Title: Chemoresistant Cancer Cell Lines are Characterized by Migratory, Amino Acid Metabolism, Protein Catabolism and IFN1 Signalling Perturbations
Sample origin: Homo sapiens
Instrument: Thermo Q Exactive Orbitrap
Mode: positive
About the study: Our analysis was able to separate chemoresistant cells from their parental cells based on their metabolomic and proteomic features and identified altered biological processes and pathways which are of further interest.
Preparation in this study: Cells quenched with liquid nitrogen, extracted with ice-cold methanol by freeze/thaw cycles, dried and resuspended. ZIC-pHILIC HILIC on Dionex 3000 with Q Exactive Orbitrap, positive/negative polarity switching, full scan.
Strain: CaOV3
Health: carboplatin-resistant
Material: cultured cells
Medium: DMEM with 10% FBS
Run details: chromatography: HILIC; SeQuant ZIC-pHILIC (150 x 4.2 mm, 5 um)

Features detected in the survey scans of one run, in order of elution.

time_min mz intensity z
3.44 409.179 1.4e6 -
3.44 96.827 9.9e5 -
3.45 280.163 3.3e6 -
3.45 332.288 1.5e6 -
3.45 392.336 1.5e6 -
3.45 822.636 1.2e6 -
3.45 511.455 1.1e6 -
3.47 393.339 1.3e6 -
3.47 707.599 1.2e6 -
3.47 347.279 1.2e6 -
3.48 286.238 5.0e6 -
3.48 313.274 2.8e6 -
3.48 284.222 2.0e6 -
3.48 271.227 1.6e6 -
3.50 1024.837 3.5e6 -
3.50 246.152 1.8e6 -
3.50 345.185 1.5e6 -
3.52 789.614 5.4e6 -
3.52 362.290 1.8e6 -
3.52 149.133 1.1e6 -
3.53 717.615 2.4e6 -
3.53 375.310 1.9e6 -
3.53 790.565 1.4e6 -
3.53 359.165 1.2e6 -
3.55 482.420 5.2e6 -
3.55 453.377 4.0e6 -
3.55 480.405 2.8e6 -
3.55 651.542 2.6e6 -
3.55 410.295 1.6e6 -
3.55 724.527 1.5e6 -
3.56 264.253 2.0e6 -
3.56 167.143 1.2e6 -
3.56 711.579 1.1e6 -
3.58 353.266 3.5e6 -
3.58 456.399 2.6e6 -
3.58 87.176 1.8e6 -
3.58 308.243 1.7e6 -
3.58 642.602 1.3e6 -
3.58 184.067 9.6e5 -
3.59 773.625 3.9e6 -
